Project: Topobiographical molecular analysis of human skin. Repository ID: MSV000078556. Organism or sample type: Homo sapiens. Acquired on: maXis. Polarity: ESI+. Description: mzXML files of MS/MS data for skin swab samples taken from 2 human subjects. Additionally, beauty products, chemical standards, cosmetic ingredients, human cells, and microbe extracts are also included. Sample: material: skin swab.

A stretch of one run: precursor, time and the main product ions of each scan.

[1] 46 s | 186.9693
96.9602 20
97.9693 18
105.9344 39
118.9419 19
128.9506 22
143.9592 18
145.9301 100
159.9720 18
163.9408 70
181.9505 20

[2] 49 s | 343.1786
105.0339 33
106.0317 5
110.0722 6
162.9910 6
163.0758 100
164.0796 10
188.0149 7
198.0671 5
284.2898 5
340.0057 6

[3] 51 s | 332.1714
94.0952 5
105.0340 41
148.9830 4
149.0597 100
150.0639 14
151.0654 4
156.0775 5
159.0901 4
187.1571 4
223.0864 4

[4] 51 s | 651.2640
208.0684 5
328.1728 4
335.1724 5
337.1060 100
338.1062 30
339.1089 15
449.1223 4
569.1702 5
647.8064 5
648.5961 5

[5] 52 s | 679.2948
135.8879 5
164.9182 5
337.1054 35
338.1062 31
365.1348 100
366.1369 17
367.1477 8
471.0336 6
564.3795 5
647.2901 5

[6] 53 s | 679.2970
206.0541 7
245.0716 8
269.1098 7
337.1040 52
365.1349 100
366.1373 20
408.9209 7
426.9557 7
570.1239 7
657.5032 7

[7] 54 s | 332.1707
105.0332 32
106.0440 4
149.0605 100
150.0640 11
175.0692 4
203.1333 5
242.1514 4
269.0153 4
314.2014 4
319.2829 4

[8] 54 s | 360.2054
105.0333 57
108.8573 5
123.0437 10
130.0486 8
157.0204 5
163.0755 100
164.0791 19
191.0671 5
329.9944 5
358.2017 9

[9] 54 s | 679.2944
337.0132 4
337.1028 42
338.1093 7
339.1007 5
365.1368 100
365.1888 5
366.1363 30
367.1385 6
435.7975 4
555.6046 5

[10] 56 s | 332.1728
105.0336 30
139.1499 4
148.9592 5
149.0600 100
150.0619 16
215.1399 4
219.0451 4
226.1438 4
285.0613 4
305.0905 4

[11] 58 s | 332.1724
96.0864 4
105.0333 38
105.0675 4
117.0596 4
137.0795 4
149.0594 100
150.0621 17
157.0793 5
244.0889 4
256.0903 4

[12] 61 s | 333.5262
105.0331 23
149.0590 100
150.0634 9
151.0682 8
194.8926 4
213.1611 6
221.1010 4
242.1481 4
315.1261 13
319.7448 4

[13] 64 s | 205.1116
118.0644 9
141.0898 18
144.0799 14
146.0599 36
159.0891 10
169.0843 23
184.1255 9
187.0944 9
188.0707 100
189.0749 20

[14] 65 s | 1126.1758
118.0676 6
144.0819 8
146.0608 18
188.0707 80
189.0733 11
205.0971 100
206.1011 26
677.9794 7
922.0098 41
923.0176 15

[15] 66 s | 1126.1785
144.0807 6
146.0591 10
159.0897 8
188.0700 76
189.0717 14
205.0968 100
206.0974 16
789.9848 6
922.0110 42
923.0187 14

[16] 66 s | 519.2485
118.0663 12
132.0803 12
144.0810 15
146.0606 52
159.0913 9
170.0611 12
188.0695 64
189.0752 22
205.0973 100
206.0994 11

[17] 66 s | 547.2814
144.0795 11
146.0584 24
147.0640 9
170.0625 9
188.0693 80
189.0744 8
205.0962 100
206.0993 10
337.1035 21
527.5427 6

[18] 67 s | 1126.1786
144.0812 6
146.0603 14
159.0895 6
188.0712 94
189.0736 6
205.0974 100
206.1008 7
789.9891 6
922.0121 47
923.0141 18

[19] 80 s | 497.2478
143.1016 7
160.9893 12
165.0895 7
226.0094 7
261.1146 11
337.1029 100
338.1064 22
361.1609 7
399.1335 7
450.2271 7

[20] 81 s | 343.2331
105.0346 36
106.0375 7
118.0016 4
136.0770 4
162.9552 4
163.0748 44
164.0788 11
183.0985 100
184.1069 12
224.8450 5

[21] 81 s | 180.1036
97.9715 23
105.0655 28
111.0067 24
118.0448 29
141.0256 28
143.1069 100
144.1071 28
156.1396 30
171.0847 76
174.8903 31

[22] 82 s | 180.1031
108.9944 42
111.0150 40
118.0448 46
137.0545 44
143.1047 100
145.1185 42
159.0901 44
161.0700 44
171.0768 63
171.0963 44

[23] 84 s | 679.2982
244.1107 6
336.9766 5
337.1039 65
338.1116 16
365.1351 100
366.1387 31
367.1324 6
489.0467 5
518.1541 5
610.8095 5

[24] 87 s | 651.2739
217.1188 5
294.8355 6
323.8252 6
336.3308 6
337.1051 100
338.1079 17
339.1115 19
366.1391 6
395.0916 6
462.9513 6

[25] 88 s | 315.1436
105.0084 5
105.0338 24
116.0678 6
149.0593 100
150.0626 12
189.1207 5
191.1770 7
198.1146 6
219.0627 7
271.9911 5

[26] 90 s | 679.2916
143.0778 9
226.1856 9
337.1039 45
338.1070 12
364.4101 11
365.1346 100
366.1395 48
367.1350 12
371.1134 9
488.5367 10

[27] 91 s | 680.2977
179.0030 7
250.9993 8
329.2145 10
337.1035 83
338.1315 8
365.1356 100
366.1366 14
384.1108 8
417.6804 11
470.5634 8

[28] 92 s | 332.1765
105.0327 34
149.0604 100
150.0623 17
219.0716 6
231.1678 6
239.2424 6
293.0459 6
313.0393 6
314.1731 6
330.1280 6

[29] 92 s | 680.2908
105.0308 5
337.1037 55
338.1003 10
365.1364 100
366.1366 23
367.1517 8
406.4720 5
441.3021 5
565.5801 5
633.9390 6

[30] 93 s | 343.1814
105.0333 35
163.0760 100
164.0798 21
183.0210 6
183.0998 12
215.0641 6
229.1528 6
285.0848 6
291.6961 6
300.2098 6

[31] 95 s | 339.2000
181.0786 12
223.0893 4
239.2670 4
279.1303 4
293.0255 4
293.1786 4
299.2906 4
307.0838 4
330.9196 4
337.1039 100

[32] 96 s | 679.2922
337.1033 87
338.1103 41
342.0472 7
365.1352 100
366.1389 27
367.1414 8
411.1434 9
427.1133 7
521.5679 7
593.3001 8

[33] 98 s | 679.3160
101.0708 7
160.9917 7
325.2077 6
337.0678 8
337.1057 82
338.1059 19
341.2642 7
365.1350 100
366.1389 35
548.5823 8

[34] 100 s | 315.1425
78.8858 6
105.0327 26
141.0892 6
148.8088 7
149.0586 100
150.0622 12
183.0371 6
183.0936 6
274.8185 6
313.1752 7

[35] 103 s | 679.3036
110.0743 8
152.0792 8
337.1058 32
365.1349 100
366.1402 44
367.1470 9
367.2039 7
505.1161 8
513.4216 8
606.7523 9

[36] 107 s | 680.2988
110.0713 6
212.1292 9
337.1027 71
338.1091 13
365.1356 100
366.1397 30
523.0448 7
581.5369 8
600.1829 7
660.0040 9

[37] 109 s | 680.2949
202.1879 5
298.1512 6
337.1042 42
338.1043 15
339.1131 6
365.1357 100
366.1360 33
367.1351 10
386.1517 7
508.6976 6

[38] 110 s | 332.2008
105.0340 31
110.0681 8
128.0293 7
148.0627 8
149.0591 100
150.0630 28
187.1054 7
213.1004 8
253.0208 9
285.1185 7

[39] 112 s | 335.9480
105.0369 53
129.1016 54
150.0636 52
252.1326 64
280.1348 41
298.1335 70
329.6712 78
331.6721 100
331.9257 41
334.0932 58

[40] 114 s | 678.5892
337.1041 75
338.1094 12
339.1068 9
365.1352 100
366.1387 27
367.1420 4
507.7206 4
601.2406 5
674.0336 5
676.3323 5

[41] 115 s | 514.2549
110.0706 19
148.0594 64
183.1143 22
211.1115 19
235.0920 100
496.2119 22
496.7063 17
505.2141 75
505.7106 42
506.2100 19

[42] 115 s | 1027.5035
110.0706 100
222.0842 62
239.1126 55
240.1082 51
249.0965 99
267.1060 62
508.2476 80
536.2479 80
637.3043 49
666.2858 53

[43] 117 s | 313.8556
105.0324 16
110.0785 7
149.0600 100
150.0639 15
199.1813 8
227.1749 9
263.1539 11
275.0065 6
293.0663 6
294.8219 6

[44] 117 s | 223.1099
93.0661 71
112.0881 80
113.9652 77
114.0926 77
123.0412 71
135.1171 74
141.0900 100
160.9930 83
162.0125 71
207.1371 74

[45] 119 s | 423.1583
123.0433 13
124.0448 11
139.0387 47
147.0459 7
161.0587 8
165.0536 23
223.0874 11
225.1107 11
291.0853 100
292.0888 18

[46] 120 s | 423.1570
123.0434 24
139.0386 33
147.0400 20
153.0689 10
223.0948 48
225.1105 29
228.0494 10
291.0870 100
292.0920 33
324.7023 11

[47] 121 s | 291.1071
123.0446 46
139.0388 100
140.0419 8
147.0443 12
165.0548 23
169.0495 6
181.0500 5
207.0657 16
249.0740 6
273.0767 6

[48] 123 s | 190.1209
115.0483 6
118.0863 6
130.1188 6
135.0756 6
144.1018 100
145.1060 10
146.1022 6
149.9643 7
167.9781 12
172.0940 7

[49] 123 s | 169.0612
95.0989 13
109.0287 18
111.0082 15
111.0465 11
124.0471 12
125.0601 25
126.0301 16
140.9193 12
141.0541 100
151.0426 14

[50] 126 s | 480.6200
110.0743 70
129.1014 100
153.0665 70
199.0730 100
280.1234 57
334.1575 65
337.1028 68
352.1600 89
468.9258 63
478.5752 57

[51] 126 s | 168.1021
103.0393 8
111.0054 5
112.0486 7
117.0907 36
125.0602 7
131.1045 19
148.0744 6
149.1167 100
150.1199 7
151.0718 7

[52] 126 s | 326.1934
110.0727 25
144.0450 13
179.1068 13
186.0733 12
224.1032 12
251.0952 49
280.1667 100
281.1681 16
285.2812 16
299.1600 12

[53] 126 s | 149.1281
93.0527 18
104.9107 22
105.0322 100
117.0899 47
121.0514 24
125.0345 25
128.1711 21
130.0112 20
131.1063 52
149.1242 21

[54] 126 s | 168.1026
115.0048 6
117.0923 24
121.0493 5
126.0303 5
131.1071 8
132.0630 5
147.0363 5
149.1178 100
150.1209 12
151.0731 4

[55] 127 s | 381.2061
110.0722 10
127.0525 10
129.0234 14
147.0313 13
207.0800 10
223.0819 11
233.0703 100
251.0786 33
335.1735 20
368.6776 10

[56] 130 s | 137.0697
101.0568 22
109.0628 24
111.0465 25
112.0431 53
114.0438 25
117.0445 31
121.0520 78
122.0361 100
123.0062 24
135.0386 21

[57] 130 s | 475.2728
201.1226 25
229.1183 100
230.1216 30
245.0741 14
247.1279 79
248.1337 13
344.1472 46
370.2440 15
376.1721 26
473.2753 15

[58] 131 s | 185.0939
111.0445 6
125.0594 37
127.0368 9
141.0901 8
142.9589 6
153.0543 100
154.0606 44
155.0662 12
159.9742 5
165.0912 8

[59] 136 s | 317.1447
105.0339 45
149.0597 100
150.0592 20
182.0616 16
194.0568 29
195.0622 17
197.0772 26
209.0819 26
263.0919 25
281.1043 22

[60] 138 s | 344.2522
105.0344 29
133.0859 45
163.0756 63
164.0779 19
177.1129 44
215.1066 20
221.1418 10
283.1752 15
327.2014 100
328.2047 22

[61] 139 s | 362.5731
105.0331 17
106.0333 16
116.0699 18
129.1016 37
143.1186 32
163.0755 100
164.0798 19
171.1125 16
186.1246 22
213.1591 41

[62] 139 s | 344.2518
105.0329 26
106.0378 8
127.0928 6
130.0689 6
163.0753 100
164.0768 9
221.1365 6
229.1498 7
305.1010 9
327.2033 24

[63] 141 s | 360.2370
105.0332 57
115.0866 10
127.0894 17
155.0798 15
163.0756 100
179.1041 10
201.1231 16
229.1200 25
243.1318 15
302.1490 10

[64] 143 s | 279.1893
103.0548 20
109.0732 11
114.0927 9
120.0805 100
121.0807 10
132.0927 9
153.0050 9
241.0171 9
243.0525 15
259.0228 14

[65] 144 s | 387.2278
113.0575 11
120.0837 8
149.0968 36
161.1362 15
163.1097 25
189.1272 21
207.1378 100
208.1405 29
225.1466 9
333.6894 9

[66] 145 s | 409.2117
110.0701 42
127.0372 40
171.0150 40
191.0533 40
208.0712 40
209.0837 42
250.0702 100
268.0829 78
303.1210 42
369.9384 47

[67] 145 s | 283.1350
116.1085 34
149.0588 33
167.1473 34
184.9792 35
195.0509 39
195.0815 34
235.1311 31
257.1733 39
265.1408 100
281.1327 59

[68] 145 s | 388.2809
133.0849 45
177.1132 20
207.1392 6
210.1616 5
221.1395 11
265.1641 8
283.1765 5
327.2015 6
371.2290 100
372.2267 18

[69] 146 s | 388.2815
133.0870 37
177.1121 26
221.1391 12
283.1778 15
321.0867 5
353.2125 6
371.0407 5
371.2283 100
372.2296 23
386.2095 6

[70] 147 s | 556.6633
215.1380 100
216.1401 44
250.1527 31
259.0709 33
347.1485 82
348.1579 35
352.1610 49
365.1368 69
552.9175 36
554.0121 33

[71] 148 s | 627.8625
110.0708 26
201.1243 34
253.0934 36
283.1525 100
284.1564 28
337.1995 24
352.1571 24
365.1379 61
365.1941 32
411.7047 26

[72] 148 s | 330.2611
105.0335 29
149.0593 100
150.0631 27
171.1474 55
173.1302 16
185.1654 12
199.1433 77
213.1603 16
231.1713 20
232.1773 11

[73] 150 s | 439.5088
106.0492 100
129.1016 75
221.0762 65
253.0947 74
352.1595 78
430.4738 54
430.7263 78
434.9722 89
435.2243 99
435.4802 100

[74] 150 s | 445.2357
129.1001 6
135.0826 11
149.0224 7
185.1280 9
211.1113 6
215.1371 9
235.1333 9
247.1307 26
265.1432 100
266.1466 18

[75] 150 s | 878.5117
373.1657 45
610.3381 60
629.3119 48
653.8378 54
662.3407 55
711.3669 72
759.3953 45
768.3944 51
825.4288 100
861.4460 51

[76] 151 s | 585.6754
129.1001 77
136.0758 60
221.0735 46
242.1019 51
253.0928 86
255.1158 46
283.1524 70
352.1571 54
577.2645 66
579.9736 100

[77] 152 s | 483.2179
133.0497 67
137.0261 67
149.0622 70
163.0723 75
239.0856 78
281.1338 98
337.1056 93
338.1125 70
475.7363 75
480.1728 100

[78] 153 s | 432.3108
133.0854 30
175.1008 4
177.1123 25
221.1370 8
265.1638 6
309.1875 6
327.1999 6
371.2252 5
415.2527 100
416.2560 21

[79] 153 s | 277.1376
103.0535 49
120.0802 100
121.0827 16
127.1107 6
132.1087 6
166.0860 25
167.0900 7
216.0479 7
231.1108 25
275.1483 6

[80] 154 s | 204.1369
95.0814 5
115.0781 7
132.1035 13
147.9296 7
158.1182 100
159.1201 7
179.0509 6
186.1103 11
187.1216 6
195.0814 6

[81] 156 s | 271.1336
125.0590 100
134.0446 75
153.0648 95
159.0299 63
193.1284 63
209.1941 65
211.0784 85
212.0799 67
219.1098 70
247.0261 80

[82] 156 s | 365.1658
105.0329 14
166.0821 14
183.0668 14
199.1459 16
213.0481 18
234.1247 45
243.0993 22
264.1392 14
331.6760 14
363.1982 100

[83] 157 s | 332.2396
105.0347 23
113.0607 7
149.0594 100
150.0630 11
168.0585 7
173.1287 22
189.0907 10
201.1267 14
259.1029 8
290.1125 8

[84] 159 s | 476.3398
133.0861 21
177.1110 22
221.1388 12
265.1625 5
283.1715 6
309.1909 4
371.2294 7
415.2534 6
459.2787 100
460.2833 26

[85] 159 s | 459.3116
129.1025 16
131.0723 15
133.0858 100
177.1111 85
178.1168 17
221.1388 25
261.1006 11
353.2198 12
416.1621 10
457.2366 10

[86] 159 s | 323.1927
155.0805 10
165.1687 11
173.0795 11
217.1068 100
218.1102 16
242.9596 10
281.1427 10
285.2794 10
305.1601 11
321.1320 21

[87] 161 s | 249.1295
105.0696 37
115.0561 44
116.0616 37
117.0709 40
129.0670 46
141.0690 100
159.0783 80
189.0926 81
204.0819 79
231.1009 55

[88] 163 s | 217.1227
111.0443 20
112.0471 2
127.0743 3
129.0542 5
155.0706 54
156.0742 4
173.0809 100
174.0837 9
189.0921 4
199.0963 8

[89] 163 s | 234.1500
111.0442 11
129.0529 5
155.0697 15
156.0750 4
173.0814 49
199.0982 8
214.9329 4
217.1068 100
218.1098 12
219.1016 6

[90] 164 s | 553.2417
163.0341 5
165.0970 5
239.0869 12
280.0047 5
337.1039 100
338.1085 27
347.2000 6
374.1379 5
493.5994 6
496.5149 6

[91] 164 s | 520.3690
131.0725 3
133.0861 24
177.1128 18
221.1383 9
265.1630 5
309.1914 5
485.3063 4
503.3062 100
504.3101 29
505.3137 5

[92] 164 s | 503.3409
133.0869 100
134.0896 20
175.0972 16
177.1120 84
221.1386 34
265.1663 38
283.1727 21
371.2256 23
415.2478 26
459.2741 15

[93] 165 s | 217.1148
111.0434 31
112.0461 10
126.0437 6
133.0497 6
155.0703 62
173.0800 100
174.0843 16
199.0984 14
200.0973 8
215.1274 9

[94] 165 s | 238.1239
103.0552 10
120.0807 100
121.0830 6
131.0881 4
149.0598 3
163.0754 8
166.0858 16
174.0603 5
192.1009 72
236.0851 3

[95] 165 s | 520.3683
133.0864 14
177.1098 33
219.1009 23
221.1378 13
239.0878 17
327.2009 21
357.1814 16
498.4912 23
503.3061 100
504.3093 25

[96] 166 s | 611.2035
267.1573 10
303.0495 100
304.0530 17
305.0511 4
337.1098 4
365.1364 9
366.1436 4
367.2032 4
465.1042 7
466.1039 4

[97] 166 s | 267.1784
121.0623 37
159.1202 38
165.0587 44
167.0809 99
209.9886 34
231.1338 42
239.0517 32
258.0797 41
265.1068 100
265.1415 97

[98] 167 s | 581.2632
203.0680 17
233.1109 14
267.1521 20
337.1050 39
365.1361 100
366.1409 23
401.1530 29
403.1755 16
417.1575 16
579.2001 14

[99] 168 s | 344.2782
105.0332 35
132.1022 7
163.0760 100
164.0806 12
181.0500 38
185.1642 78
186.1679 12
213.1601 59
214.1640 9
231.1710 14

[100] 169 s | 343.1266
97.0295 4
105.0329 12
123.0094 4
163.0752 23
181.0494 100
182.0542 8
185.1657 6
199.0617 8
213.1581 7
325.0909 16

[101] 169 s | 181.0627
95.0492 19
97.0673 21
107.0517 19
108.0197 19
123.0459 47
124.0492 19
138.0317 45
153.0527 100
154.0586 22
171.0653 22

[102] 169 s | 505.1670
97.0164 40
140.0511 40
181.0475 85
239.0726 37
265.0932 39
268.1386 40
280.1277 39
292.1240 42
441.2600 39
502.1169 100

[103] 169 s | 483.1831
151.0381 14
181.0487 100
182.0557 15
199.0620 11
231.0648 38
239.0896 17
283.1556 14
313.0941 16
326.0980 11
343.1053 30

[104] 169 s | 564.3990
133.0863 24
177.1117 19
221.1385 16
265.1651 14
307.1500 10
309.1893 7
397.2367 7
547.3322 100
548.3333 31
549.3472 11

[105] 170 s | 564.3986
133.0851 31
177.1132 17
221.1384 18
265.1637 7
309.1904 7
337.1070 17
338.1193 7
354.2179 7
547.3312 100
548.3373 34

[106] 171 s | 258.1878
105.0349 49
132.0698 29
137.1122 27
141.0923 28
143.0445 34
143.1087 76
160.0636 100
172.0567 41
195.0314 28
205.1617 39

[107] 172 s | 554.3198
101.0594 13
117.0381 9
139.0139 10
166.0899 9
267.1550 13
301.1615 9
337.1040 100
338.1075 30
420.2567 9
428.2058 9

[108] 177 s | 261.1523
107.0858 14
125.0969 48
143.1040 16
171.1012 81
182.1068 36
189.1118 46
209.1536 22
227.1270 100
245.1381 86
246.1399 14

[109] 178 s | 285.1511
121.0655 45
127.0032 47
133.1001 45
149.0636 51
183.1031 61
197.0945 63
214.0864 100
219.0877 49
223.1636 59
283.1167 69

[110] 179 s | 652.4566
110.0681 13
133.0858 29
177.1127 30
221.1438 12
309.1765 13
337.1056 100
338.1110 20
635.3841 100
636.3896 33
637.3907 21

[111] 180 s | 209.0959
105.0323 8
121.0644 10
145.0279 19
149.0604 33
153.0552 8
177.0546 100
178.0582 10
181.0874 9
191.0706 40
194.0551 8

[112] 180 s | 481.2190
122.0357 18
137.0586 100
194.0717 20
264.0732 11
285.1139 23
297.1114 15
298.1147 12
421.1655 30
433.1611 23
434.1711 11

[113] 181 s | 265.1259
115.0549 33
128.0617 11
145.0649 12
173.0591 80
190.0621 42
203.0717 13
205.0860 100
206.0902 16
209.1153 17
217.0858 38

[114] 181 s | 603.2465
197.0831 57
217.1336 52
265.0999 86
266.1109 100
291.1184 53
331.1168 71
337.1146 91
401.1505 72
449.2445 55
519.1656 90

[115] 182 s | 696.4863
133.0851 26
175.0935 19
177.1115 29
221.1363 20
266.1731 11
309.1894 13
600.6896 13
679.4091 100
680.4123 44
681.4162 26

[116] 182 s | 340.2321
105.0348 35
133.0861 36
155.0988 19
163.0755 100
175.0955 19
177.1111 47
185.1102 16
199.1243 20
221.1375 33
338.1061 70

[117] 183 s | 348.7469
96.0923 6
133.0918 11
155.1007 6
171.1018 6
185.1138 100
186.1174 9
232.1324 9
265.1712 6
340.2111 19
341.2157 6

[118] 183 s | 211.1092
105.0345 69
108.0911 44
121.0673 76
131.0891 47
134.1022 38
147.1207 37
149.0625 100
167.0672 46
173.0959 41
173.1251 75
